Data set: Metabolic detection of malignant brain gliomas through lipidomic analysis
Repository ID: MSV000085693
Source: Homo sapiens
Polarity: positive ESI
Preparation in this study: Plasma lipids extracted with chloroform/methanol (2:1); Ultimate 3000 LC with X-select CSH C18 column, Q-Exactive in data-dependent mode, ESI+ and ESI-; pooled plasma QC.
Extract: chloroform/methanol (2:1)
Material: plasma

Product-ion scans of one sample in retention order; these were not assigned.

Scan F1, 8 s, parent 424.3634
> (88.113, 100)
> (89.116, 6)
> (90.977, 12)
> (220.936, 5)
> (288.922, 5)

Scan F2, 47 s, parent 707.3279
> (152.071, 5)
> (194.081, 7)
> (253.094, 3)
> (373.138, 22)
> (388.163, 19)
> (389.167, 3)
> (403.186, 100)
> (404.191, 13)
> (492.213, 20)
> (493.217, 4)
> (524.240, 14)
> (555.258, 7)
> (556.265, 8)
> (611.250, 5)
> (643.278, 3)

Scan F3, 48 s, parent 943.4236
> (253.097, 14)
> (295.108, 15)
> (297.123, 67)
> (298.128, 8)
> (299.139, 15)
> (463.212, 8)
> (509.217, 11)
> (523.232, 17)
> (537.249, 8)
> (567.225, 9)
> (581.239, 60)
> (582.247, 100)
> (583.252, 36)
> (879.371, 26)
> (880.373, 9)
> (911.396, 29)
> (912.400, 11)
> (943.422, 21)

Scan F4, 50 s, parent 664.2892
> (269.128, 5)
> (297.123, 88)
> (298.126, 9)
> (299.139, 6)
> (583.255, 100)
> (584.258, 23)

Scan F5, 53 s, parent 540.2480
> (57.071, 3)
> (83.050, 37)
> (127.016, 10)
> (147.117, 3)
> (165.031, 5)
> (179.047, 5)
> (181.026, 29)
> (189.031, 4)
> (195.042, 35)
> (227.046, 6)
> (283.109, 5)
> (313.120, 17)
> (369.182, 16)
> (439.128, 27)
> (440.132, 3)
> (495.190, 100)
> (496.194, 16)
> (540.248, 9)

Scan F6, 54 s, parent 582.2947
> (88.113, 100)
> (89.116, 3)
> (297.123, 13)

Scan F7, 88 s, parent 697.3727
> (59.061, 100)
> (83.050, 4)
> (104.108, 4)
> (181.026, 6)
> (313.120, 4)
> (369.182, 5)
> (597.236, 4)
> (653.301, 14)
> (697.374, 25)

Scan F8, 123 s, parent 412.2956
> (59.061, 100)
> (74.097, 4)
> (376.318, 41)
> (377.322, 6)
> (412.295, 12)

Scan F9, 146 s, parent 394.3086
> (59.061, 100)
> (80.949, 74)
> (82.946, 40)
> (149.024, 15)
> (150.027, 16)
> (357.237, 39)
> (358.241, 15)

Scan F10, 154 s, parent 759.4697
> (59.061, 7)
> (163.112, 6)
> (184.073, 7)
> (203.144, 4)
> (217.159, 11)
> (219.174, 100)
> (220.097, 11)
> (220.178, 8)
> (260.165, 4)
> (306.109, 4)
> (468.213, 3)
> (524.275, 11)

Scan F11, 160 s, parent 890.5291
> (86.097, 20)
> (125.000, 10)
> (184.073, 100)
> (185.077, 5)
> (890.522, 14)

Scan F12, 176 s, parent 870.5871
> (86.097, 15)
> (91.936, 4)
> (125.000, 10)
> (184.073, 100)
> (870.581, 14)

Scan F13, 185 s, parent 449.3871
> (59.061, 100)
> (69.071, 4)
> (81.071, 3)
> (83.086, 4)
> (95.086, 4)
> (149.023, 5)
> (319.299, 7)
> (336.326, 22)
> (337.329, 3)
> (368.352, 19)
> (369.356, 4)
> (404.329, 9)

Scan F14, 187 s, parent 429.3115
> (376.318, 6)
> (377.321, 4)
> (390.334, 100)
> (391.337, 58)
> (392.340, 18)
> (429.312, 21)

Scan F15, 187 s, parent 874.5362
> (86.097, 19)
> (125.000, 12)
> (184.073, 100)
> (185.077, 4)
> (874.530, 14)

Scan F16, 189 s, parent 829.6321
> (86.097, 7)
> (184.073, 23)
> (376.319, 7)
> (390.334, 100)
> (391.338, 16)
> (426.311, 92)
> (427.312, 12)

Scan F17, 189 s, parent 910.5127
> (86.097, 18)
> (125.000, 13)
> (184.073, 100)
> (910.512, 19)

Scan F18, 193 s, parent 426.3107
> (376.319, 7)
> (390.334, 100)
> (391.337, 20)
> (426.311, 32)

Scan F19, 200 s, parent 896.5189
> (71.074, 3)
> (86.097, 26)
> (104.108, 3)
> (125.000, 9)
> (146.982, 4)
> (184.073, 100)
> (677.475, 27)
> (678.477, 7)
> (713.447, 4)
> (837.443, 8)
> (838.565, 18)
> (839.561, 5)
> (896.513, 18)

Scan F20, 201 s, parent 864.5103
> (60.082, 3)
> (86.097, 21)
> (125.000, 10)
> (184.073, 100)
> (185.077, 6)
> (864.521, 11)

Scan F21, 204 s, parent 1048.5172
> (86.097, 23)
> (98.985, 3)
> (125.000, 13)
> (184.073, 100)
> (185.077, 5)
> (1048.515, 22)

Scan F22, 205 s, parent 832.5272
> (60.081, 3)
> (86.097, 18)
> (125.000, 10)
> (184.073, 100)
> (185.077, 3)
> (832.522, 11)

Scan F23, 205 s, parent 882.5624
> (86.097, 19)
> (125.000, 10)
> (184.073, 100)
> (185.077, 4)
> (882.563, 20)

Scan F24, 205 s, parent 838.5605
> (60.082, 4)
> (86.097, 20)
> (104.107, 4)
> (125.000, 10)
> (184.073, 100)
> (838.559, 16)

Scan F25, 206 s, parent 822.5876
> (60.082, 3)
> (86.097, 18)
> (125.000, 10)
> (184.073, 100)
> (185.077, 4)
> (822.585, 15)

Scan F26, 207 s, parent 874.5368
> (86.097, 22)
> (104.107, 3)
> (125.000, 11)
> (184.073, 100)
> (874.533, 14)

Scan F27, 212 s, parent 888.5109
> (86.097, 19)
> (125.000, 11)
> (184.073, 100)
> (185.077, 6)
> (888.512, 12)

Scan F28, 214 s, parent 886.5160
> (86.097, 17)
> (125.000, 8)
> (184.073, 100)
> (828.537, 5)
> (886.506, 14)

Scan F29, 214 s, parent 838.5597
> (60.082, 4)
> (86.097, 19)
> (104.107, 4)
> (125.000, 9)
> (184.073, 100)
> (655.492, 3)
> (838.559, 15)

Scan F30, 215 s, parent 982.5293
> (86.097, 21)
> (125.000, 13)
> (184.073, 100)
> (185.077, 5)
> (914.533, 6)
> (946.549, 4)
> (982.537, 6)

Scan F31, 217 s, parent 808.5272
> (60.081, 4)
> (86.097, 16)
> (125.000, 11)
> (184.073, 100)
> (185.077, 6)
> (808.523, 11)

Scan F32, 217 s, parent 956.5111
> (86.097, 23)
> (125.000, 14)
> (184.073, 100)
> (185.077, 7)
> (956.516, 16)

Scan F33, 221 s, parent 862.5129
> (60.082, 3)
> (86.097, 18)
> (125.000, 11)
> (184.073, 100)
> (185.077, 5)
> (219.174, 25)
> (220.177, 5)
> (862.516, 14)

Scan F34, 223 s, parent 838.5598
> (60.082, 4)
> (86.097, 21)
> (104.107, 5)
> (125.000, 11)
> (184.073, 100)
> (185.077, 4)
> (838.560, 16)

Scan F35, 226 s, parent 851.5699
> (60.082, 4)
> (86.097, 21)
> (104.108, 3)
> (125.000, 12)
> (184.073, 100)
> (185.077, 3)
> (851.564, 13)

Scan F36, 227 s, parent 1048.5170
> (86.097, 21)
> (125.000, 16)
> (184.073, 100)
> (185.077, 5)
> (1048.516, 25)

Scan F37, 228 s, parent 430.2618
> (85.065, 4)
> (358.308, 100)
> (359.311, 17)
> (394.285, 9)
> (430.261, 31)

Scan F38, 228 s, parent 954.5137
> (86.097, 21)
> (125.000, 12)
> (184.073, 100)
> (185.077, 3)
> (954.517, 25)

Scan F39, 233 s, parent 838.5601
> (60.082, 4)
> (86.097, 24)
> (104.107, 4)
> (125.000, 11)
> (184.073, 100)
> (185.077, 7)
> (838.560, 11)

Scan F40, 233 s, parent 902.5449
> (83.050, 4)
> (86.097, 21)
> (125.000, 10)
> (181.026, 10)
> (184.073, 100)
> (185.078, 5)
> (219.175, 3)
> (369.180, 8)
> (745.363, 4)
> (801.422, 4)
> (857.497, 8)
> (858.487, 4)
> (902.548, 16)

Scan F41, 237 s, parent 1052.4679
> (86.097, 23)
> (125.000, 13)
> (184.073, 100)
> (185.076, 6)
> (1052.466, 24)

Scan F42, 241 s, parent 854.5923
> (60.082, 4)
> (86.097, 21)
> (125.000, 13)
> (184.073, 100)
> (185.077, 5)
> (854.588, 12)

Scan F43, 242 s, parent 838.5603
> (60.082, 4)
> (86.097, 20)
> (125.000, 10)
> (184.073, 100)
> (185.077, 9)
> (838.557, 12)

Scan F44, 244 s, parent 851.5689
> (60.082, 4)
> (86.097, 21)
> (104.108, 4)
> (125.000, 11)
> (184.073, 100)
> (815.592, 3)
> (851.565, 13)

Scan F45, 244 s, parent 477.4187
> (59.061, 5)
> (69.071, 4)
> (81.071, 4)
> (88.113, 100)
> (95.086, 3)
> (97.102, 3)
> (347.331, 5)
> (364.357, 20)
> (396.384, 18)
> (397.387, 4)
> (432.361, 7)

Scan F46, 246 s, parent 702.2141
> (59.061, 29)
> (73.048, 83)
> (91.058, 100)
> (149.045, 15)
> (167.055, 31)
> (223.064, 45)
> (225.043, 42)
> (285.010, 72)
> (297.083, 16)
> (299.062, 69)
> (355.070, 70)
> (356.070, 14)
> (359.029, 51)
> (371.101, 75)
> (372.101, 15)
> (429.088, 41)
> (430.090, 13)
> (445.120, 30)

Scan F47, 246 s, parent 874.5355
> (71.074, 3)
> (86.097, 25)
> (104.107, 3)
> (125.000, 10)
> (184.073, 100)
> (185.077, 4)
> (654.506, 6)
> (655.502, 5)
> (874.532, 12)

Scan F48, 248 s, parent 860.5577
> (60.082, 5)
> (86.097, 23)
> (125.000, 12)
> (184.073, 100)
> (185.077, 5)
> (860.548, 12)

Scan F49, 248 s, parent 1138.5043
> (86.097, 26)
> (98.985, 4)
> (125.000, 17)
> (184.073, 100)
> (185.077, 4)
> (198.089, 6)
> (1102.530, 9)
> (1103.526, 3)
> (1138.511, 19)

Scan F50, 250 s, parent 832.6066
> (60.082, 4)
> (86.097, 19)
> (125.000, 10)
> (184.073, 100)
> (185.077, 5)
> (832.612, 10)

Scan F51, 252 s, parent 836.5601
> (60.082, 4)
> (86.097, 19)
> (125.000, 11)
> (184.073, 100)
> (185.077, 4)
> (836.555, 11)

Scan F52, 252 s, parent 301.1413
> (82.946, 2)
> (91.930, 7)
> (106.066, 10)
> (164.920, 4)
> (301.142, 100)

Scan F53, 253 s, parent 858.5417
> (60.082, 4)
> (86.097, 22)
> (125.000, 13)
> (184.073, 100)
> (185.077, 4)
> (858.537, 11)

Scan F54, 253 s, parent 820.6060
> (60.082, 4)
> (86.097, 20)
> (125.000, 9)
> (184.073, 100)
> (185.077, 3)
> (637.481, 5)
> (820.611, 12)

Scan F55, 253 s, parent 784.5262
> (60.082, 3)
> (86.097, 17)
> (125.000, 11)
> (184.073, 100)
> (185.077, 4)
> (784.526, 13)

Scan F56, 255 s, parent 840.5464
> (60.082, 4)
> (86.097, 20)
> (125.000, 11)
> (184.073, 100)
> (185.077, 4)
> (840.556, 12)

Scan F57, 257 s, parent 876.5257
> (86.097, 20)
> (125.000, 11)
> (184.073, 100)
> (185.077, 4)
> (876.532, 18)

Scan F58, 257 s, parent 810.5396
> (60.082, 4)
> (86.097, 18)
> (125.000, 11)
> (184.073, 100)
> (185.077, 5)
> (810.538, 10)

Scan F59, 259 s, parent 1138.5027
> (86.097, 21)
> (98.985, 3)
> (125.000, 14)
> (184.073, 100)
> (185.077, 4)
> (198.089, 4)
> (1102.529, 8)
> (1138.509, 16)

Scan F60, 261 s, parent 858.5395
> (60.082, 4)
> (86.097, 19)
> (125.000, 10)
> (184.073, 100)
> (185.077, 4)
> (858.536, 9)

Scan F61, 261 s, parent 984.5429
> (86.097, 21)
> (125.000, 13)
> (184.073, 100)
> (185.077, 5)
> (984.546, 21)

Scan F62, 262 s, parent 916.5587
> (86.097, 19)
> (125.000, 11)
> (184.073, 100)
> (185.077, 4)
> (848.557, 7)
> (880.586, 5)
> (916.551, 7)

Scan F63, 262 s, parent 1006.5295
> (86.097, 26)
> (125.000, 13)
> (146.982, 3)
> (184.073, 100)
> (185.077, 4)
> (713.533, 12)
> (714.536, 6)
> (947.450, 4)
> (970.561, 5)
> (1006.535, 27)

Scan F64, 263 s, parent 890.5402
> (86.097, 20)
> (125.000, 11)
> (184.073, 100)
> (185.077, 4)
> (613.479, 3)
> (890.549, 13)

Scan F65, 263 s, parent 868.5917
> (86.097, 16)
> (125.000, 8)
> (184.073, 100)
> (810.541, 19)
> (811.545, 6)

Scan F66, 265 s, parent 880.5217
> (71.074, 3)
> (86.097, 30)
> (125.000, 11)
> (146.982, 8)
> (184.073, 100)
> (185.077, 8)
> (661.479, 19)
> (662.486, 6)
> (821.447, 8)
> (880.525, 21)

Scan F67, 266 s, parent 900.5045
> (71.074, 4)
> (86.097, 33)
> (125.000, 12)
> (146.982, 11)
> (184.073, 100)
> (185.077, 4)
> (613.480, 22)
> (614.481, 6)
> (643.492, 5)
> (644.496, 4)
> (681.506, 11)
> (832.523, 23)
> (833.527, 8)
> (841.446, 4)

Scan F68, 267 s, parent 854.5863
> (60.082, 3)
> (86.097, 20)
> (125.000, 10)
> (184.073, 100)
> (185.077, 4)
> (671.522, 5)
> (854.582, 18)

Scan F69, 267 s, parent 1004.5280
> (71.074, 3)
> (86.097, 28)
> (125.000, 14)
> (146.982, 6)
> (184.073, 100)
> (713.532, 20)
> (714.535, 6)
> (945.451, 5)
> (968.554, 4)
> (1004.530, 39)

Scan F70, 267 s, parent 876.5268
> (86.097, 27)
> (125.000, 11)
> (146.982, 3)
> (184.073, 100)
> (185.078, 4)
> (657.510, 5)
> (693.506, 10)
> (817.491, 6)

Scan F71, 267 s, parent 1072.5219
> (86.097, 26)
> (125.000, 13)
> (184.073, 100)
> (185.077, 4)
> (198.089, 5)
> (1004.518, 3)
> (1036.551, 7)
> (1037.555, 3)
> (1072.526, 12)

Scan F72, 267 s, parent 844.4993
> (60.082, 3)
> (86.097, 21)
> (125.000, 11)
> (184.073, 100)
> (185.077, 5)

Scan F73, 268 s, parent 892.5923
> (86.097, 19)
> (125.000, 10)
> (184.073, 100)
> (185.077, 4)
> (834.540, 15)
> (835.542, 5)

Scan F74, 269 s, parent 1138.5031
> (86.097, 24)
> (98.984, 4)
> (125.000, 15)
> (184.073, 100)
> (185.077, 4)
> (198.089, 5)
> (1102.527, 8)
> (1103.538, 3)
> (1138.510, 20)
